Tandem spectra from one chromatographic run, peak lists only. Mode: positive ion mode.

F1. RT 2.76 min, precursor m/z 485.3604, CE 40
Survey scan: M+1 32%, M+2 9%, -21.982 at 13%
ProductMz	INTENSITY %
485.3596	100.0
344.1330	8.4
173.8459	7.6
102.1283	7.5

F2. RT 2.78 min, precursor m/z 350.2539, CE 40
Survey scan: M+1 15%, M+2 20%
ProductMz	INTENSITY %
350.2547	34.2
331.7234	11.8
301.8080	13.2
301.7751	11.7
267.2213	10.9
218.1580	17.9
171.1201	100.0
143.0888	20.8
135.0840	14.1
133.1047	78.1
115.0945	17.2
113.0605	13.2
107.0530	12.6
105.0737	84.0
77.0425	11.4
59.0320	10.2
56.0506	11.3

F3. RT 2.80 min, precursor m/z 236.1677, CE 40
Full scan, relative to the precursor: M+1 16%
ProductMz	INTENSITY %
236.1678	47.8
171.1205	18.6
143.8249	13.8
105.0734	16.8
104.0713	100.0
81.1061	13.8
56.0505	32.0

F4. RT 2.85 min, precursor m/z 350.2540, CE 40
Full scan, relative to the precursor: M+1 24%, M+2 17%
ProductMz	INTENSITY %
350.2541	27.7
341.3224	10.7
301.8030	20.1
236.0426	11.8
218.1586	13.7
171.1204	100.0
164.9175	10.4
151.0974	17.7
143.0896	24.2
135.0841	14.8
133.1046	58.8
126.1257	11.9
115.0951	13.1
113.0611	11.1
109.0321	15.6
107.0536	18.6
105.0739	55.1
87.0635	14.1
77.0427	17.1

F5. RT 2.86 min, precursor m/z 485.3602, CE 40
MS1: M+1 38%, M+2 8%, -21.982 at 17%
ProductMz	INTENSITY %
485.3617	100.0
321.0332	5.5
301.8154	4.9
301.7792	8.7
221.9106	4.8
102.1287	7.9

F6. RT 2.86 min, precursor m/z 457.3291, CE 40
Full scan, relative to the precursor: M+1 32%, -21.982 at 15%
ProductMz	INTENSITY %
457.3352	100.0
391.1677	8.8
361.4177	8.3
353.6677	8.9
351.4079	9.5
301.8036	10.7
84.9884	9.3
69.0092	8.3
63.0437	8.0

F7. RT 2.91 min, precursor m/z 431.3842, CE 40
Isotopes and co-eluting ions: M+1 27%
ProductMz	INTENSITY %
388.8081	53.8
301.7930	100.0
143.7015	45.6
76.7870	42.1
56.5002	44.0

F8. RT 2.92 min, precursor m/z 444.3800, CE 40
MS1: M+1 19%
ProductMz	INTENSITY %
418.0109	6.0
301.7982	10.5
126.1050	5.4
86.0182	5.3
59.0613	100.0

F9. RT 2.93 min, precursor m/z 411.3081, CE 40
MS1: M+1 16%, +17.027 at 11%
ProductMz	INTENSITY %
411.3086	100.0
301.8061	10.6
151.6699	6.4
91.5066	6.9
73.5854	7.8
61.0630	7.1
55.6972	6.2
53.3938	5.9
52.7025	5.9

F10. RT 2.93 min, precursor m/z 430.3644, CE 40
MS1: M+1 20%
ProductMz	INTENSITY %
410.4349	88.5
311.2956	91.9
301.8116	100.0
120.1231	81.7
80.0010	73.4

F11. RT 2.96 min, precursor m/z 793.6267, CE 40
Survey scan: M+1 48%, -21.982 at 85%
ProductMz	INTENSITY %
776.8901	6.4
408.3119	5.7
406.2926	18.1
362.3026	15.5
301.7813	20.3
292.0131	4.8
266.1724	46.9
250.1780	100.0
248.1643	7.0
236.1625	32.7
222.1826	5.8
221.1752	59.8
220.1679	11.4
206.1515	7.2
192.1364	6.5
178.1202	6.6
164.1052	5.6
150.0892	10.2
122.0584	5.2
108.0427	8.2
94.0270	25.8
81.0193	78.5

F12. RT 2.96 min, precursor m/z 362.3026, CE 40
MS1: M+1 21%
ProductMz	INTENSITY %
362.3032	100.0
324.9513	1.6
301.8189	1.7
301.7836	4.9
125.0924	1.4

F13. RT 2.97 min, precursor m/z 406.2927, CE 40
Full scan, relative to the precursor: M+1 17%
ProductMz	INTENSITY %
406.2911	100.0
360.3246	6.5
301.7905	5.1
299.7544	3.1
266.1728	74.8
248.1626	32.8
245.0134	3.4
98.9202	3.1

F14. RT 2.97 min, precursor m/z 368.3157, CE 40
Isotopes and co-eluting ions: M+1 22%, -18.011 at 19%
ProductMz	INTENSITY %
368.3149	50.4
350.3062	41.8
331.9041	5.1
301.7775	7.4
228.1961	35.6
211.1701	11.0
193.1592	19.1
175.1489	30.0
158.1544	8.8
147.1176	6.3
140.1446	8.7
135.8279	5.5
133.1024	7.0
123.1173	28.4
119.0854	7.6
113.0602	45.0
111.1175	6.1
109.1019	38.6
97.1016	12.0
95.0863	64.5
93.0708	8.3
83.0864	23.3
81.0708	100.0
79.0550	12.2
71.0503	6.2
69.0707	14.4
69.0344	5.5
67.0552	52.3
55.0551	37.6

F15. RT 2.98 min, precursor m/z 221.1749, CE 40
ProductMz	INTENSITY %
161.0976	25.4
118.1232	65.2
108.0425	30.3
104.1071	30.4
94.0270	61.6
90.9773	51.0
81.0195	100.0

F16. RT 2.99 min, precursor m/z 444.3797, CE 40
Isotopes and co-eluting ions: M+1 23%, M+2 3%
ProductMz	INTENSITY %
59.0613	100.0

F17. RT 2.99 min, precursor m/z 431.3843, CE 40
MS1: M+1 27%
ProductMz	INTENSITY %
301.7847	100.0
65.6780	36.7

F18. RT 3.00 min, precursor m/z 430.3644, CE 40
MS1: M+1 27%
ProductMz	INTENSITY %
410.2586	61.2
301.8136	58.8
301.7796	100.0
105.0363	54.8

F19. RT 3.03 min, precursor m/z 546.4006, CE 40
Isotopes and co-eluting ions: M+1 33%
ProductMz	INTENSITY %
456.2245	90.0
219.0421	93.5
216.2416	79.0
184.0741	100.0

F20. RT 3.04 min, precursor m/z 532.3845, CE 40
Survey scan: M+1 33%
ProductMz	INTENSITY %
434.3651	67.3
381.3022	71.6
357.9250	49.3
301.8074	57.8
215.1319	49.5
159.0659	100.0

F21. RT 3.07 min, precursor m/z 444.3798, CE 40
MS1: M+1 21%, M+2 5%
ProductMz	INTENSITY %
59.0613	100.0

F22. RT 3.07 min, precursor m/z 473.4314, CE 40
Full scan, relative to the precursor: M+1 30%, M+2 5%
ProductMz	INTENSITY %
88.1129	100.0
71.0864	5.3

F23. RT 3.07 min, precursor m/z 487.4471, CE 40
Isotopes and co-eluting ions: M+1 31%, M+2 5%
ProductMz	INTENSITY %
102.1284	100.0
85.1020	19.3

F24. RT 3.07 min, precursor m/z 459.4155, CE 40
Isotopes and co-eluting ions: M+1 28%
ProductMz	INTENSITY %
74.0973	100.0
59.0612	4.6
57.0708	6.2

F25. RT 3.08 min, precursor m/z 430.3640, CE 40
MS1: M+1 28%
ProductMz	INTENSITY %
301.7931	100.0
248.3223	66.6
159.0907	61.5
121.3000	64.4
109.1730	66.1
71.1505	59.5
58.4718	58.8

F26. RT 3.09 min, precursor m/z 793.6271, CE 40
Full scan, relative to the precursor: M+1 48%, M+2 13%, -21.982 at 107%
ProductMz	INTENSITY %
362.3019	18.8
318.1530	3.2
294.1685	4.7
266.1732	33.9
250.1780	99.3
249.1693	3.6
248.1620	5.5
236.1623	45.7
222.1817	3.9
221.1754	66.5
220.1683	14.3
206.1522	12.2
192.1355	11.4
178.1201	14.3
164.1054	10.5
150.0890	13.0
136.0740	8.1
122.0582	7.5
108.0426	7.5
95.0349	4.9
94.0271	32.0
81.0193	100.0

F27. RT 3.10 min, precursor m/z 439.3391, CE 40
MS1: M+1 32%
ProductMz	INTENSITY %
439.3402	100.0
349.6878	1.1
301.7815	1.9
240.1535	1.3
239.1486	2.4
233.8886	1.3
181.0159	1.0
103.0765	1.1
102.1288	1.6
89.0608	1.7
57.0707	1.3

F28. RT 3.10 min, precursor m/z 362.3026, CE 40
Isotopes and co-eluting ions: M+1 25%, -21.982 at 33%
ProductMz	INTENSITY %
362.3035	100.0
301.8072	2.0
301.7728	2.7
293.8436	1.3
264.0575	1.4
117.0073	1.5

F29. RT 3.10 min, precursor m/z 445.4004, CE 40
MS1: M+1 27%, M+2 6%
ProductMz	INTENSITY %
60.0817	100.0
60.0565	14.6
59.0613	90.9

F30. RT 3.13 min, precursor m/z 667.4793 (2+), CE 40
ProductMz	INTENSITY %
1171.3798	19.3
942.0175	16.5
612.3846	21.8
370.4258	16.9
313.3091	22.7
301.8074	21.7
255.4932	16.5
221.1379	18.3
204.3697	17.9
199.1261	30.9
195.7106	18.3
177.1124	62.5
133.0961	17.0
133.0860	100.0
126.9742	19.5
117.0922	21.6

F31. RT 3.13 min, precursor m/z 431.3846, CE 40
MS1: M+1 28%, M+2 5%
ProductMz	INTENSITY %
429.8443	43.1
301.7798	64.6
267.8843	39.8
144.8865	48.2
112.9273	43.9
95.0863	100.0
67.0553	51.5

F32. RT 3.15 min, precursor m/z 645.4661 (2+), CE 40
ProductMz	INTENSITY %
1290.8989	11.9
463.4104	10.8
357.3376	9.9
302.9618	11.1
301.8130	10.5
221.1391	17.1
212.6388	9.5
177.1126	35.0
141.6729	9.5
133.0867	66.3
117.0913	12.8
100.9021	9.7
89.0603	100.0

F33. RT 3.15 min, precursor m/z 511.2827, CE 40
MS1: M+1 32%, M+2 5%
ProductMz	INTENSITY %
301.7881	3.4
142.9389	100.0
89.0608	7.0
57.0709	3.7

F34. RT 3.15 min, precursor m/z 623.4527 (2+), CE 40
ProductMz	INTENSITY %
1031.1223	10.9
605.3968	13.7
313.3118	13.3
301.7852	11.5
291.8260	9.0
286.2500	10.6
283.9317	8.7
236.2589	8.7
221.1383	16.5
199.1272	13.2
194.0641	9.5
177.1125	43.0
133.0864	69.2
129.5479	8.6
97.1014	12.0
89.0604	100.0
87.0446	16.6

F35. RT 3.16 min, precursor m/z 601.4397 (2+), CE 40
ProductMz	INTENSITY %
986.2803	13.8
562.0004	11.8
489.1922	11.0
318.2054	10.8
301.7941	20.2
229.1811	10.8
221.1389	16.1
177.1125	15.0
133.0866	45.0
121.3015	10.2
116.9285	12.2
107.4564	9.3
102.0678	10.4
89.0605	100.0
88.6865	9.7
87.0443	20.6
85.1021	13.9

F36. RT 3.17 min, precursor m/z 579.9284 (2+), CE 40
ProductMz	INTENSITY %
1074.6711	6.0
571.7469	5.9
561.4144	9.5
501.0976	6.6
396.9532	5.7
301.8066	11.7
282.0614	7.0
259.2418	5.5
221.1390	8.3
185.0777	20.6
184.0737	100.0
177.1133	20.1
164.9215	9.1
164.1587	5.8
133.0865	39.8
125.0006	16.8
121.8446	6.1
118.3271	6.8
112.0145	6.3
104.1077	28.8
102.0684	7.7
100.5147	5.8
89.0604	77.0
87.1007	7.2
87.0450	14.0
86.9925	5.8
86.0974	27.3
83.0863	7.5

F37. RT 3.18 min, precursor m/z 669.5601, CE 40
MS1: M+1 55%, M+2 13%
ProductMz	INTENSITY %
301.7866	7.0
116.1437	4.0
102.1284	100.0
60.0818	10.8
59.0614	5.3

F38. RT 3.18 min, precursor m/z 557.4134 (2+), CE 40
ProductMz	INTENSITY %
753.8362	8.0
409.8056	7.8
301.7999	21.7
221.1393	17.0
220.9898	8.8
199.1255	16.2
177.1127	24.2
133.0863	50.7
123.8787	7.0
109.3600	7.6
89.0604	100.0
87.0450	11.6
85.1023	14.2
83.0863	10.7
79.1920	7.2
77.6312	7.9

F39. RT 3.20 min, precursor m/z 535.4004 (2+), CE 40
ProductMz	INTENSITY %
965.5471	6.9
591.3613	8.4
370.3558	15.3
301.7798	13.9
253.3073	6.8
221.1381	14.9
199.1260	12.3
177.1128	27.0
137.6107	7.9
133.0864	47.8
110.3955	6.5
107.7859	7.4
100.8925	6.9
89.0606	100.0
87.0451	12.4
85.1022	16.3
83.0865	8.9
81.2471	5.9

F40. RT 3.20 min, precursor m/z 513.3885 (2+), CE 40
ProductMz	INTENSITY %
728.9258	8.5
436.7326	7.0
416.6249	7.8
384.2376	6.0
301.7824	17.4
251.6645	7.2
221.1392	10.9
199.1257	13.6
189.4845	6.4
179.3922	5.8
177.1131	28.0
148.8329	5.8
144.9349	19.8
142.9389	13.8
133.0861	41.1
92.9216	6.3
89.0605	100.0
88.1130	7.5
87.0450	13.6
85.1966	6.8
85.1020	14.4
80.0555	7.4
73.0294	12.1
71.0865	17.3

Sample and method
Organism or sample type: Homo sapiens
Instrument: Thermo Q Exactive HF hybrid Orbitrap
Treatment: mock infection (DMEM only)
Strain: A549
Material: A549 cells
Time: 4 days
Project: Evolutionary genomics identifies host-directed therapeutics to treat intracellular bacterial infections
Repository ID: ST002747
